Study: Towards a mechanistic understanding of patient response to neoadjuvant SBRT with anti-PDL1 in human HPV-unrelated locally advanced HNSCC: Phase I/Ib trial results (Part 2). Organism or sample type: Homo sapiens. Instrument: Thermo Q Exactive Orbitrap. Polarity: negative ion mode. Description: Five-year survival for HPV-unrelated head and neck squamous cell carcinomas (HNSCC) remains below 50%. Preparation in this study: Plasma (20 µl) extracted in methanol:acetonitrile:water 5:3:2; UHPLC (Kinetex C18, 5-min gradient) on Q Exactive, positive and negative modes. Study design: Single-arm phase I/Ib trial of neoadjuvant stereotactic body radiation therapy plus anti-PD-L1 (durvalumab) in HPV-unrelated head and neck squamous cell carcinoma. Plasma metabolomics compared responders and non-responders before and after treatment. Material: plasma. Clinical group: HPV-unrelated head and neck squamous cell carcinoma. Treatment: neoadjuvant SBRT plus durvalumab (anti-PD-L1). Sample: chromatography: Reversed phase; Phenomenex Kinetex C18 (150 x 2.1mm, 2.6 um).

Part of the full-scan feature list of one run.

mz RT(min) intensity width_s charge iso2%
203.020 0.65 1.5e6 1 - -
324.922 0.65 7.3e5 1 - -
242.918 0.65 7.0e5 1 - -
338.937 0.65 6.3e5 1 - -
256.934 0.65 6.0e5 1 - -
145.998 0.65 5.1e5 1 - -
205.017 0.65 4.9e5 1 - -
244.915 0.65 4.8e5 1 - -
310.906 0.65 4.7e5 1 - -
326.918 0.65 4.6e5 1 - -
340.934 0.65 3.9e5 1 - -
174.930 0.65 3.8e5 1 - -
228.902 0.65 3.7e5 1 - -
104.034 0.65 3.3e5 2 - -
176.009 0.65 2.7e5 1 - -
260.980 0.65 2.3e5 1 - -
320.935 0.65 2.1e5 2 - -
176.927 0.65 2.1e5 1 - -
215.032 0.65 1.4e7 2 1 33
145.061 0.65 8.8e6 2 1 -
87.007 0.65 4.7e6 2 1 -
171.026 0.65 4.1e6 1 - -
269.088 0.65 2.4e6 1 - -
124.006 0.65 1.5e6 2 - -
280.979 0.65 1.0e6 1 - -
348.966 0.65 9.4e5 2 - -
362.982 0.65 8.2e5 1 - -
198.975 0.65 7.9e5 1 - -
184.959 0.65 5.8e5 2 - -
334.950 0.65 5.5e5 2 - -
252.947 0.65 5.0e5 2 - -
430.969 0.65 4.6e5 1 - -
444.985 0.65 3.9e5 1 - -
213.017 0.65 3.7e5 1 - -
335.034 0.65 3.3e5 3 - -
282.976 0.65 3.3e5 2 - -
364.940 0.65 3.1e5 1 - -
253.030 0.65 3.0e5 2 - -
350.963 0.65 3.0e5 1 - -
416.954 0.65 2.8e5 1 - -
364.978 0.65 2.6e5 1 - -
417.037 0.65 2.2e5 1 - -
141.016 0.66 3.1e7 5 1 1
167.020 0.66 2.7e7 1 1 -
127.000 0.66 2.1e7 7 1 1
179.055 0.66 1.3e7 2 1 -
291.007 0.66 3.5e6 5 1 -
305.023 0.66 3.4e6 3 1 -
225.061 0.66 3.2e6 2 1 -
223.019 0.66 3.1e6 4 1 -
209.004 0.66 2.5e6 6 1 -
373.010 0.66 2.4e6 4 1 -
119.034 0.66 2.2e6 2 1 -
101.023 0.66 2.2e6 2 1 -
161.044 0.66 2.0e6 2 1 -
88.039 0.66 2.0e6 2 - -
113.023 0.66 1.9e6 2 1 -
71.012 0.66 1.8e6 2 - -
387.026 0.66 1.7e6 2 - -
239.077 0.66 1.4e6 2 - -
143.034 0.66 1.3e6 2 1 -
227.064 0.66 1.0e6 1 1 -
118.050 0.66 1.0e6 2 - -
213.049 0.66 9.7e5 2 1 -
455.013 0.66 9.3e5 3 1 -
170.042 0.66 8.3e5 1 - -
156.027 0.66 7.3e5 1 - -
185.042 0.66 6.6e5 1 - -
469.029 0.66 6.2e5 2 1 -
131.034 0.66 5.9e5 2 - -
131.081 0.66 5.7e5 2 - -
74.023 0.66 5.6e5 2 - -
537.016 0.66 4.6e5 3 - -
177.039 0.66 4.5e5 1 - -
174.087 0.66 4.4e5 2 - -
235.008 0.66 4.0e5 1 - -
168.017 0.66 3.7e5 1 - -
249.024 0.66 3.7e5 1 - -
186.037 0.66 3.6e5 2 - -
169.011 0.66 2.8e5 1 - -
378.956 0.66 2.7e5 1 - -
325.125 0.66 2.7e5 1 - -
85.028 0.66 2.4e5 1 - -
164.956 0.66 2.3e5 3 - -
446.943 0.66 2.3e5 1 - -
512.972 0.66 2.2e5 1 - -
309.068 0.66 2.1e5 1 - -
528.946 0.66 2.0e5 1 - -
183.015 0.66 2.0e5 2 - -
103.039 0.67 6.3e6 2 1 -
358.995 0.67 1.6e6 6 1 -
154.061 0.67 1.5e6 2 - -
388.984 0.67 8.3e5 6 - -
440.998 0.67 7.5e5 6 1 -
312.823 0.67 7.5e5 4 - -
320.997 0.67 6.7e5 5 - -
403.000 0.67 6.2e5 5 - -
470.987 0.67 5.2e5 5 - -
359.119 0.67 5.0e5 1 - -
321.080 0.67 4.4e5 1 - -
523.001 0.67 4.3e5 5 - -
485.003 0.67 3.8e5 3 - -
115.050 0.67 3.7e5 2 - -
307.064 0.67 3.4e5 1 - -
552.990 0.67 3.3e5 5 - -
551.032 0.67 2.8e5 1 - -
238.994 0.67 2.5e5 1 - -
102.055 0.67 2.2e5 1 - -
567.006 0.67 2.1e5 3 - -
634.994 0.67 1.9e5 5 - -
196.058 0.67 1.2e6 1 - -
182.042 0.67 8.5e5 1 - -
114.055 0.68 3.7e6 1 1 -
130.086 0.68 1.4e7 1 1 -
116.070 0.68 1.1e7 1 1 -
129.054 0.68 8.8e6 1 1 -
211.060 0.68 7.0e6 1 1 -
180.066 0.68 6.6e6 1 1 -
198.074 0.68 4.6e6 1 1 -
212.002 0.68 2.9e6 1 1 -
123.044 0.68 2.6e6 1 1 -
115.039 0.68 2.5e6 1 - -
295.028 0.68 2.4e6 1 1 -
184.058 0.68 2.2e6 1 1 -
197.031 0.68 2.1e6 1 1 14
117.054 0.68 2.0e6 1 - -
223.082 0.68 1.9e6 1 1 -
212.090 0.68 1.9e6 1 1 -
112.050 0.68 1.9e6 1 - -
263.023 0.68 1.9e6 1 - -
209.066 0.68 1.2e6 1 - -
359.098 0.68 9.9e5 1 - -
293.034 0.68 9.1e5 1 - -
224.061 0.68 8.9e5 1 - -
203.001 0.68 8.7e5 1 - -
263.104 0.68 7.0e5 1 - -
148.043 0.68 6.7e5 1 - -
280.078 0.68 6.2e5 1 - -
227.056 0.68 6.0e5 1 - -
121.028 0.68 5.9e5 2 - -
163.060 0.68 5.4e5 1 - -
243.062 0.68 5.3e5 1 - -
362.081 0.68 4.8e5 1 - -
248.054 0.68 4.7e5 1 - -
279.048 0.68 4.6e5 1 - -
348.065 0.68 4.6e5 1 - -
293.064 0.68 4.4e5 1 - -
266.062 0.68 4.2e5 1 - -
100.021 0.68 4.0e5 1 - -
108.020 0.68 3.9e5 1 - -
262.070 0.68 3.8e5 1 - -
144.011 0.68 3.5e5 1 - -
197.042 0.68 3.3e5 1 - -
146.081 0.68 3.2e5 1 - -
221.066 0.68 3.2e5 1 - -
250.030 0.68 3.2e5 1 - -
373.114 0.68 3.1e5 1 - -
181.050 0.68 2.9e5 1 - -
294.094 0.68 2.7e5 1 - -
131.070 0.68 2.7e5 1 - -
296.135 0.68 2.6e5 1 - -
174.029 0.68 2.6e5 1 - -
430.068 0.68 2.6e5 1 - -
207.050 0.68 2.4e5 1 - -
238.077 0.68 2.2e5 1 - -
262.013 0.68 2.2e5 1 - -
135.030 0.68 2.2e5 1 - -
376.096 0.68 2.2e5 1 - -
214.048 0.68 2.1e5 1 - -
334.050 0.68 2.0e5 2 - -
216.031 0.68 2.0e5 1 - -
188.045 0.68 2.0e5 1 - -
164.071 0.69 1.7e6 1 1 -
306.981 0.69 6.2e5 6 - -
456.972 0.69 4.0e5 6 - -
538.975 0.69 3.2e5 6 - -
232.059 0.69 3.1e5 1 - -
246.074 0.69 2.7e5 1 - -
620.978 0.69 1.9e5 6 - -
203.082 0.70 3.5e5 4 1 -
112.984 0.72 8.3e6 9 - -
276.992 0.72 1.9e6 7 - -
156.990 0.72 1.3e6 7 1 7
194.988 0.72 1.1e6 7 - -
142.974 0.72 9.4e5 8 1 7
344.979 0.72 9.2e5 7 1 2
374.969 0.72 6.0e5 6 - -
292.966 0.72 4.6e5 7 1 -
426.982 0.72 4.4e5 7 - -
360.953 0.72 3.9e5 5 - -
145.097 0.72 3.4e5 10 - -
442.956 0.72 3.1e5 5 1 -
508.985 0.72 2.6e5 6 1 -
524.959 0.72 2.6e5 6 - -
412.967 0.72 2.3e5 5 - -
262.976 0.73 1.0e6 6 1 -
187.006 0.73 3.7e5 5 1 -
278.950 0.75 2.4e5 6 - -
248.960 0.75 6.1e5 4 1 -
180.972 0.75 5.4e5 5 1 -
330.963 0.75 4.6e5 5 1 22
346.937 0.75 2.1e5 4 - -
316.948 0.75 2.1e5 4 - -
128.958 0.77 4.6e5 8 - -
181.009 0.77 1.9e5 4 - -
99.005 0.79 7.3e5 4 1 -
152.977 0.79 4.0e5 4 - -
166.993 0.79 2.9e5 5 - -
232.965 0.79 2.4e5 4 - -
286.937 0.79 2.1e5 3 - -
84.989 0.80 7.7e5 5 - -
218.949 0.80 5.9e5 3 - -
190.954 0.80 4.6e5 4 - -
234.923 0.80 3.5e5 3 - -
258.942 0.80 2.1e5 3 - -
206.928 0.80 2.5e5 4 - -
162.959 0.81 3.1e5 5 - -
180.066 0.86 9.8e5 3 1 -
130.086 0.88 3.9e6 4 1 -
198.074 0.88 2.2e5 3 1 -
134.893 0.94 8.9e5 15 - -
136.890 0.94 3.0e5 15 - -
94.979 1.07 2.3e5 53 - -
91.029 1.07 2.0e5 9 - -
100.998 1.22 2.4e5 35 - -
129.054 1.24 7.0e5 16 1 -
164.071 1.36 9.2e5 16 1 -
380.714 1.59 2.4e5 34 - -
91.029 1.59 2.0e5 16 - -
98.023 1.64 3.8e5 37 - -
92.024 1.64 2.4e5 53 - -
85.003 1.64 2.2e5 41 - -
74.023 1.64 2.0e5 47 - -
115.050 1.65 4.1e5 38 1 -
113.034 1.66 3.6e5 40 - -
75.007 1.66 2.4e5 56 - -
373.114 1.73 1.8e6 1 1 -
263.104 1.73 8.2e5 2 1 -
295.028 1.73 6.6e5 2 - -
263.023 1.73 5.6e5 2 1 -
68.013 1.73 4.2e5 53 - -
201.113 1.73 2.5e5 2 1 -
211.060 1.73 2.3e7 1 1 1
203.082 1.73 1.3e7 1 1 -
123.044 1.73 9.2e6 1 1 -
212.002 1.73 7.2e6 1 1 4
126.904 1.73 4.6e6 56 - -
83.024 1.73 2.3e6 24 1 -
203.001 1.73 2.2e6 2 1 4
224.061 1.73 1.9e6 1 2 -
108.020 1.73 1.5e6 1 1 -
116.927 1.73 1.3e6 39 - -
103.013 1.73 1.2e6 23 1 -
121.028 1.73 1.0e6 3 1 -
312.823 1.73 8.8e5 40 - -
279.048 1.73 8.4e5 1 1 -
238.077 1.73 6.0e5 1 - -
109.039 1.73 5.0e5 5 1 -
99.019 1.73 4.7e5 56 - -
271.070 1.73 4.7e5 1 - -
209.045 1.73 3.4e5 1 - -
174.055 1.73 3.3e5 1 - -
206.942 1.73 3.2e5 23 - -
91.029 1.73 3.1e5 9 - -
82.028 1.73 3.1e5 24 - -
97.039 1.73 2.9e5 16 - -
86.023 1.73 2.8e5 55 - -
124.050 1.73 2.1e5 11 - -
232.059 1.73 2.1e5 1 - -
172.990 1.73 2.1e5 1 - -
269.020 1.73 2.0e5 1 - -
225.069 1.73 2.0e5 1 - -
143.070 1.73 2.0e5 2 - -
391.103 1.74 6.3e5 1 1 -
262.620 1.74 4.9e5 1 2 -
412.210 1.74 4.6e5 1 2 -
541.265 1.74 3.1e5 2 1 -
539.250 1.74 2.9e5 1 1 -
256.155 1.74 2.7e5 2 1 -
311.666 1.74 2.6e5 1 2 -
213.076 1.74 2.2e5 1 - -
269.151 1.74 2.2e5 1 - -
449.109 1.74 2.2e5 1 - -
188.951 1.74 2.0e5 1 - -
263.628 1.74 8.7e5 2 2 -
279.614 1.74 4.6e5 1 2 -
433.114 1.74 2.7e5 1 - -
178.066 1.74 2.6e5 1 - -
404.213 1.74 2.4e5 1 - -
187.006 1.75 8.3e7 1 1 4
254.623 1.75 2.5e6 1 2 -
168.988 1.75 7.8e5 1 - -
107.048 1.75 7.5e5 1 - -
188.006 1.75 3.9e5 1 - -
212.979 1.75 3.4e5 1 - -
270.171 1.75 2.8e5 1 - -
185.074 1.75 2.0e5 2 - -
157.086 1.76 5.8e5 2 1 -
280.622 1.76 4.5e5 2 2 -
115.075 1.76 2.1e5 9 - -
255.631 1.76 2.1e6 2 2 -
405.119 1.76 1.1e6 2 1 -
174.955 1.76 9.1e5 3 1 -
188.971 1.76 5.2e5 3 1 -
201.022 1.77 3.4e6 2 1 -
353.034 1.78 1.4e6 2 1 5
183.065 1.78 6.8e5 2 - -
221.081 1.78 3.3e5 2 - -
214.144 1.79 4.6e5 2 1 -
159.102 1.79 3.4e5 5 1 -
185.117 1.80 5.2e5 2 1 -
481.046 1.80 4.5e5 2 1 62
299.044 1.80 4.3e5 5 - -
215.128 1.80 3.6e5 2 1 -
367.158 1.81 1.3e6 2 1 -
496.094 1.81 2.1e5 1 - -
369.174 1.82 9.0e5 2 1 4
171.102 1.82 6.4e5 8 1 -
240.077 1.82 3.3e5 5 1 5
239.077 1.83 4.8e6 6 1 7
285.083 1.83 3.3e6 6 1 6
299.099 1.83 1.2e6 6 1 7
275.054 1.83 5.1e5 5 - -
239.091 1.83 1.6e6 1 1 -
448.307 1.83 1.3e6 2 1 4
228.160 1.83 1.2e6 2 1 -
134.893 1.83 5.4e5 8 - -
146.024 1.83 2.8e5 3 1 -
507.223 1.83 2.4e5 2 - -
188.071 1.83 2.2e5 2 - -
540.331 1.84 5.8e5 5 1 4
173.117 1.84 5.1e5 2 1 -
554.346 1.84 2.3e5 5 1 5
221.121 1.87 1.6e6 8 1 -
207.105 1.87 6.2e5 8 1 3
182.988 1.88 4.3e6 2 1 -
112.984 1.88 1.6e6 2 1 -
144.044 1.88 1.0e6 2 1 -
383.987 1.88 6.2e5 2 - -
228.994 1.88 5.2e5 2 - -
229.144 1.88 4.8e5 2 1 -
385.984 1.88 4.1e5 2 - -
241.144 1.88 2.8e5 3 1 -
242.176 1.88 6.9e6 2 1 -
568.362 1.89 4.3e5 8 1 -
263.129 1.91 3.1e5 2 1 -
277.184 1.92 5.4e5 2 1 4
265.148 1.92 2.8e6 2 1 4
297.153 1.92 7.9e5 2 1 5
243.160 1.94 1.1e6 2 1 -
291.200 1.94 2.4e5 2 1 -
311.169 1.95 1.4e6 2 1 4
229.086 1.96 5.8e6 2 1 1
158.036 1.96 4.6e6 2 1 -
724.420 1.96 1.6e6 2 1 10
540.330 1.96 1.3e6 4 1 6
459.181 1.96 1.0e6 2 1 -
173.060 1.96 4.4e5 2 1 -
202.063 1.96 2.7e5 2 1 -
184.052 1.96 2.3e5 2 1 -
170.072 1.97 5.8e7 2 1 1
169.065 1.97 1.7e7 2 - -
185.096 1.97 1.6e7 2 1 1
325.184 1.97 1.9e6 2 1 4
554.346 1.97 1.5e6 4 1 5
175.075 1.97 3.7e5 2 1 -
293.179 1.97 3.3e5 2 - -
559.382 1.97 2.3e5 2 1 -
165.091 1.98 7.4e5 2 - -
339.200 1.99 6.9e5 2 1 4
580.362 2.00 3.9e5 3 1 -
566.346 2.01 4.6e5 3 1 -
293.176 2.01 3.7e5 2 1 -
143.107 2.05 9.9e5 2 1 -
157.122 2.13 6.4e5 2 - -
103.016 2.15 2.5e5 4 - -
99.019 2.19 1.2e6 15 - -
100.998 2.19 9.4e5 10 - -
97.003 2.19 5.7e5 15 - -
110.035 2.19 3.1e5 20 - -
82.016 2.19 2.4e5 14 - -
111.019 2.19 2.1e5 16 - -
171.138 2.20 7.5e5 1 - -
131.035 2.21 4.2e6 19 1 -
90.008 2.21 3.7e6 16 - -
147.030 2.21 2.9e6 16 1 -
120.019 2.21 2.5e6 17 1 2
92.024 2.21 2.4e6 18 - -
93.008 2.21 2.0e6 13 1 -
124.014 2.21 1.7e6 17 1 2
108.019 2.21 1.7e6 16 1 2
122.035 2.21 1.7e6 17 - -
116.024 2.21 1.5e6 18 1 5
117.019 2.21 1.5e6 16 1 27
143.035 2.21 1.2e6 19 1 9
134.035 2.21 1.1e6 19 1 -
159.030 2.21 1.1e6 18 1 -
170.046 2.21 1.1e6 19 - -
145.014 2.21 1.1e6 18 - -
118.003 2.21 1.1e6 14 - -
